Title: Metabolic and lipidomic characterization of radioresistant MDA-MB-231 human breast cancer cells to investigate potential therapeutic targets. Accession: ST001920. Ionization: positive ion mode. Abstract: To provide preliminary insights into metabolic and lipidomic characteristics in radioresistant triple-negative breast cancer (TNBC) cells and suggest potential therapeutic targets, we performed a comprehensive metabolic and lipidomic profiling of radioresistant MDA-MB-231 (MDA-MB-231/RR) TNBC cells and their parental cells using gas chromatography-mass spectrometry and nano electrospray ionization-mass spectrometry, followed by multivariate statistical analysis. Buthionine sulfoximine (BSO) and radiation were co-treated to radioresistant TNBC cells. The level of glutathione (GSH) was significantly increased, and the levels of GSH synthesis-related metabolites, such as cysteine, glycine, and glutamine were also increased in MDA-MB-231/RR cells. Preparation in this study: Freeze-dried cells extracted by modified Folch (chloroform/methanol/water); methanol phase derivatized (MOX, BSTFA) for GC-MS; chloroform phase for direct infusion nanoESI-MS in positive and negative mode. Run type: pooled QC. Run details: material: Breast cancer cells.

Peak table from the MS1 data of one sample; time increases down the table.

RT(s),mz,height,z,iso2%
62,719.7,3.5e4,-,-
62,833.5,2.7e4,-,-
62,612.7,2.2e4,-,-
62,626.6,2.0e4,-,-
62,841.2,1.8e4,-,-
62,1035.9,3.2e4,-,-
62,833.0,3.0e4,-,-
62,796.3,2.4e4,-,-
62,613.2,2.4e4,-,-
62,986.1,2.0e4,-,-
62,835.2,1.9e4,1,-
62,932.1,1.8e4,-,-
62,1020.1,1.8e4,-,-
62,612.9,2.3e4,-,-
62,813.6,1.8e4,-,-
62,825.9,1.8e4,-,-
63,532.2,3.2e4,-,-
63,615.0,2.4e4,1,-
63,706.6,2.3e4,1,-
63,624.0,1.9e4,-,-
63,808.6,2.4e4,-,-
63,809.0,2.3e4,-,-
63,815.9,2.2e4,-,-
63,794.5,2.1e4,-,-
63,591.1,2.0e4,-,-
63,616.1,1.9e4,-,-
63,776.8,1.7e4,-,-
63,832.2,2.6e4,-,-
63,608.2,2.5e4,-,-
63,794.8,2.1e4,-,-
63,813.7,1.9e4,-,-
63,811.5,1.9e4,-,-
63,835.4,1.8e4,-,-
63,762.9,1.8e4,1,-
63,1009.6,3.4e4,-,-
63,734.5,3.2e4,-,-
63,576.8,3.2e4,-,-
63,768.5,3.0e4,-,-
63,685.9,2.7e4,-,-
63,684.2,2.7e4,-,-
63,579.6,2.3e4,-,-
63,576.3,2.2e4,-,-
63,784.0,2.0e4,-,-
63,1019.6,1.9e4,-,-
63,832.3,2.7e4,-,-
63,903.9,2.1e4,1,-
63,562.6,2.0e4,-,-
63,606.7,1.8e4,-,-
63,768.4,3.0e4,-,-
63,609.7,2.8e4,-,-
63,611.4,2.6e4,-,-
63,1169.4,2.1e4,-,-
63,1043.6,2.0e4,1,-
63,522.9,2.0e4,-,-
63,1039.0,1.7e4,-,-
63,1038.6,1.7e4,-,-
63,706.5,2.7e4,1,-
63,896.8,2.5e4,-,-
63,790.4,2.4e4,-,-
63,775.1,2.4e4,-,-
63,748.5,2.3e4,-,-
63,793.3,2.0e4,-,-
63,639.7,1.7e4,-,-
64,758.2,3.3e4,-,-
64,703.5,2.7e4,-,-
64,833.2,2.6e4,-,-
64,480.6,2.2e4,1,-
64,1037.1,2.1e4,-,-
64,585.0,2.1e4,-,-
64,1034.4,2.1e4,-,-
64,484.9,1.9e4,-,-
64,578.7,3.5e4,-,-
64,595.4,2.9e4,-,-
64,814.8,2.6e4,-,-
64,595.9,2.6e4,-,-
64,687.0,2.0e4,-,-
64,1072.5,1.8e4,1,-
64,702.4,1.7e4,-,-
64,805.5,2.5e4,-,-
64,532.4,2.1e4,-,-
64,774.3,2.0e4,-,-
64,670.4,1.9e4,-,-
64,1042.1,1.7e4,-,-
64,778.4,2.1e4,-,-
64,763.2,2.0e4,-,-
64,732.1,1.8e4,-,-
64,735.5,1.7e4,-,-
64,719.7,1.7e4,-,-
64,782.8,3.1e4,-,-
64,733.1,3.1e4,-,-
64,563.5,2.7e4,-,-
64,565.0,2.1e4,-,-
64,795.4,1.9e4,-,-
64,806.0,1.7e4,-,-
64,799.1,1.7e4,-,-
64,686.5,1.9e4,-,-
64,627.2,2.7e4,-,-
64,480.6,2.3e4,-,-
64,687.9,2.2e4,-,-
64,772.6,2.1e4,-,-
64,1081.5,1.8e4,-,-
64,1056.3,1.8e4,-,-
64,762.3,3.6e4,-,-
64,627.9,2.1e4,1,-
64,744.4,2.0e4,-,-
64,823.0,1.9e4,-,-
64,607.7,1.8e4,-,-
64,623.2,1.8e4,-,-
64,576.3,2.5e4,-,-
64,775.2,2.4e4,-,-
64,987.3,1.7e4,-,-
65,817.7,2.6e4,-,-
65,748.7,2.1e4,-,-
65,821.5,2.0e4,-,-
65,533.2,1.8e4,-,-
65,945.1,1.8e4,-,-
65,522.9,1.7e4,-,-
65,706.7,1.7e4,-,-
65,578.0,3.1e4,-,-
65,718.5,2.6e4,-,-
65,816.0,2.2e4,-,-
65,612.3,2.1e4,-,-
65,1042.2,2.1e4,-,-
65,615.8,1.7e4,-,-
65,626.9,2.4e4,1,-
65,775.4,2.2e4,-,-
65,719.4,2.1e4,-,-
65,794.5,2.1e4,-,-
65,562.6,2.1e4,-,-
65,809.6,1.9e4,-,-
65,687.2,1.9e4,-,-
65,718.9,1.7e4,-,-
65,1014.0,3.3e4,-,-
65,782.8,2.5e4,-,-
65,598.6,2.2e4,-,-
65,671.0,1.9e4,1,-
65,596.8,1.8e4,-,-
65,813.3,1.8e4,-,-
65,814.5,2.7e4,-,-
65,1035.6,2.7e4,1,-
65,721.4,2.4e4,-,-
65,592.4,2.4e4,-,-
65,812.7,1.8e4,-,-
65,1034.8,1.7e4,-,-
65,734.5,3.2e4,1,-
65,824.9,2.4e4,-,-
65,958.9,2.4e4,-,-
65,704.5,2.3e4,-,-
65,897.1,1.7e4,-,-
65,598.0,1.7e4,-,-
65,746.7,3.1e4,1,-
65,608.8,2.9e4,-,-
65,782.5,2.7e4,-,-
65,624.3,2.6e4,-,-
65,826.3,2.1e4,-,-
65,616.1,2.1e4,-,-
65,628.1,1.7e4,-,-
65,816.9,3.4e4,-,-
65,607.4,2.0e4,-,-
65,752.4,1.8e4,-,-
65,564.9,1.8e4,-,-
66,532.1,3.2e4,1,-
66,703.6,2.6e4,-,-
66,532.4,2.3e4,-,-
66,766.5,1.8e4,-,-
66,773.4,1.7e4,-,-
66,504.6,2.6e4,-,-
66,774.6,2.4e4,-,-
66,677.1,2.1e4,-,-
66,776.6,2.1e4,1,-
66,918.1,2.0e4,-,-
66,778.3,1.9e4,-,-
66,815.3,1.8e4,-,-
66,1007.1,1.8e4,-,-
66,785.2,3.5e4,-,-
66,593.1,3.3e4,-,-
66,718.3,2.8e4,-,-
66,615.0,2.3e4,-,-
66,730.5,2.2e4,-,-
66,616.9,2.1e4,1,-
66,1034.1,1.8e4,-,-
66,762.3,3.2e4,1,-
66,811.7,2.2e4,-,-
66,810.0,1.8e4,-,-
66,895.7,3.1e4,-,-
66,799.8,2.7e4,-,-
66,774.8,2.5e4,-,-
66,590.4,1.7e4,-,-
66,720.7,3.3e4,-,-
66,626.9,2.8e4,-,-
66,824.3,2.0e4,1,-
66,756.6,1.9e4,-,-
66,1033.5,1.8e4,-,-
66,960.1,1.8e4,-,-
66,592.7,3.4e4,-,-
66,986.4,2.4e4,-,-
66,703.4,2.4e4,-,-
66,821.6,2.2e4,-,-
66,805.6,2.2e4,-,-
66,1037.7,2.0e4,-,-
66,600.4,1.9e4,-,-
66,508.7,3.5e4,-,-
66,895.3,3.4e4,-,-
66,829.1,2.4e4,-,-
66,770.4,2.1e4,-,-
66,640.7,1.8e4,-,-
67,769.4,2.0e4,-,-
67,686.8,2.0e4,-,-
67,816.2,1.9e4,-,-
67,732.0,1.8e4,-,-
67,704.7,2.3e4,-,-
67,812.9,2.1e4,-,-
67,835.4,1.9e4,-,-
67,920.9,1.8e4,-,-
67,768.4,2.7e4,1,-
67,504.6,2.5e4,-,-
67,1168.8,1.8e4,-,-
67,1039.0,1.8e4,-,-
67,612.0,3.5e4,-,-
67,814.9,2.6e4,-,-
67,834.0,2.2e4,-,-
67,832.5,2.2e4,-,-
67,896.0,3.2e4,1,-
67,595.9,3.1e4,-,-
67,808.6,3.0e4,-,-
67,615.1,2.3e4,-,-
67,679.8,2.3e4,-,-
67,822.7,2.4e4,-,-
67,797.8,2.1e4,-,-
67,768.8,2.1e4,-,-
67,1041.5,2.0e4,-,-
67,686.1,1.8e4,-,-
67,748.4,1.8e4,-,-
67,607.8,1.7e4,-,-
67,1168.4,2.9e4,1,-
67,782.6,2.7e4,-,-
67,812.3,1.9e4,-,-
67,638.5,1.9e4,-,-
67,1042.1,1.8e4,-,-
67,782.2,1.7e4,-,-
67,575.7,1.7e4,-,-
67,590.9,2.2e4,-,-
67,504.6,2.0e4,-,-
67,848.4,1.8e4,-,-
68,721.4,3.4e4,-,-
68,985.4,2.9e4,1,-
68,734.7,2.6e4,-,-
68,627.3,2.2e4,-,-
68,1056.7,1.8e4,-,-
68,796.5,2.9e4,-,-
68,1014.6,2.5e4,-,-
68,809.6,2.3e4,-,-
68,684.4,2.3e4,-,-
68,590.7,2.1e4,-,-
68,895.1,1.9e4,-,-
68,642.0,1.9e4,-,-
68,756.5,1.8e4,-,-
68,817.1,3.3e4,-,-
68,746.3,2.7e4,-,-
68,797.4,2.6e4,-,-
68,612.3,2.6e4,-,-
68,1169.5,2.5e4,-,-
68,905.9,2.0e4,-,-
68,537.2,2.0e4,-,-
68,831.8,2.0e4,-,-
68,894.5,1.8e4,-,-
68,609.3,3.2e4,-,-
68,578.2,2.8e4,-,-
68,796.4,2.2e4,-,-
68,624.7,2.1e4,-,-
68,795.7,2.1e4,-,-
68,813.7,2.1e4,-,-
68,792.7,1.9e4,-,-
68,750.4,1.9e4,-,-
68,616.7,1.9e4,-,-
68,921.0,1.8e4,-,-
68,945.9,1.7e4,-,-
68,762.6,3.1e4,-,-
68,808.2,2.5e4,-,-
68,985.7,2.4e4,-,-
68,1038.4,2.2e4,1,-
68,734.1,2.2e4,-,-
68,596.1,2.1e4,-,-
68,830.9,1.9e4,-,-
68,1071.5,1.9e4,1,-
68,704.7,2.0e4,-,-
68,798.5,1.9e4,-,-
68,773.9,1.9e4,-,-
68,735.7,1.8e4,-,-
68,842.5,1.8e4,1,-
68,1099.6,1.7e4,-,-
68,610.7,3.3e4,-,-
68,785.3,3.1e4,-,-
68,748.4,2.5e4,1,-
68,834.8,2.4e4,-,-
68,824.0,2.3e4,-,-
68,1008.6,2.2e4,-,-
68,960.3,2.1e4,-,-
68,1069.6,1.7e4,1,-
68,1036.5,2.2e4,-,-
68,838.8,1.8e4,-,-
69,592.7,3.4e4,-,-
69,593.9,2.6e4,-,-
69,685.1,2.0e4,-,-
69,813.6,1.9e4,-,-
69,1057.2,1.7e4,-,-
69,818.0,3.5e4,-,-
69,895.7,3.4e4,-,-
69,817.5,2.4e4,-,-
69,522.3,2.2e4,-,-
69,795.6,1.8e4,-,-
69,508.9,1.8e4,-,-
69,797.6,1.8e4,-,-
69,578.9,3.6e4,-,-
69,986.8,2.0e4,-,-
69,809.5,2.0e4,-,-
69,480.6,1.9e4,-,-
69,1068.9,1.8e4,-,-
69,814.9,2.6e4,-,-
69,719.6,2.6e4,-,-
69,774.5,2.4e4,-,-
69,768.7,2.0e4,-,-
69,1034.5,1.9e4,-,-
69,764.3,1.9e4,-,-
69,627.2,1.7e4,-,-
69,834.2,2.4e4,-,-
69,600.6,2.2e4,-,-
69,622.7,1.7e4,-,-
69,747.0,2.6e4,-,-
69,522.6,2.1e4,-,-
69,639.0,2.0e4,-,-
69,840.8,1.8e4,1,-
69,832.7,1.8e4,-,-
69,843.5,1.8e4,-,-
69,816.4,2.9e4,-,-
69,746.1,2.1e4,-,-
69,783.9,1.9e4,-,-
69,777.0,1.8e4,-,-
69,1045.5,1.7e4,-,-
69,732.1,3.6e4,-,-
69,783.6,2.5e4,-,-
69,579.6,2.2e4,-,-
69,776.2,2.0e4,-,-
69,767.5,1.9e4,-,-
69,766.5,1.8e4,-,-
69,1168.5,1.8e4,1,-
69,1016.3,1.7e4,-,-
70,1037.9,2.1e4,-,-
70,1035.8,2.1e4,-,-
70,615.4,2.1e4,-,-
70,731.7,2.0e4,-,-
70,808.2,2.0e4,-,-
70,1008.4,1.7e4,-,-
70,610.5,2.7e4,-,-
70,812.6,2.2e4,-,-
70,822.4,2.1e4,-,-
70,792.6,2.0e4,-,-
70,839.3,1.8e4,-,-
70,819.8,3.4e4,-,-
70,808.5,2.8e4,-,-
70,806.3,2.2e4,-,-
70,735.4,2.1e4,-,-
70,671.7,1.9e4,-,-
70,480.7,1.8e4,-,-
70,703.0,1.8e4,-,-
70,1055.4,1.7e4,-,-
70,818.3,3.6e4,-,-
70,825.2,2.4e4,-,-
70,684.2,2.3e4,-,-
70,598.2,1.8e4,-,-
70,1168.2,2.5e4,-,-
70,685.9,1.9e4,-,-
70,1042.6,1.8e4,-,-
70,1014.7,2.9e4,-,-
70,564.2,2.7e4,-,-
70,577.1,2.2e4,-,-
71,508.6,3.0e4,1,-
71,595.6,2.7e4,-,-
71,680.0,2.3e4,-,-
71,770.5,1.9e4,-,-
71,1042.1,1.9e4,-,-
71,810.6,2.7e4,-,-
71,744.6,2.4e4,-,-
71,1036.8,2.3e4,-,-
71,808.9,2.1e4,-,-
71,1039.7,1.9e4,-,-
71,1058.0,1.8e4,1,-
71,797.6,1.8e4,-,-
71,610.8,3.1e4,-,-
71,1010.0,3.0e4,-,-
71,718.6,2.7e4,1,-
71,626.8,2.5e4,-,-
71,616.2,2.1e4,-,-
71,639.6,1.8e4,-,-
71,895.3,3.1e4,-,-
71,798.6,2.6e4,-,-
71,834.1,2.6e4,-,-
71,825.9,2.2e4,-,-
71,677.0,2.0e4,-,-
71,960.3,1.8e4,1,-
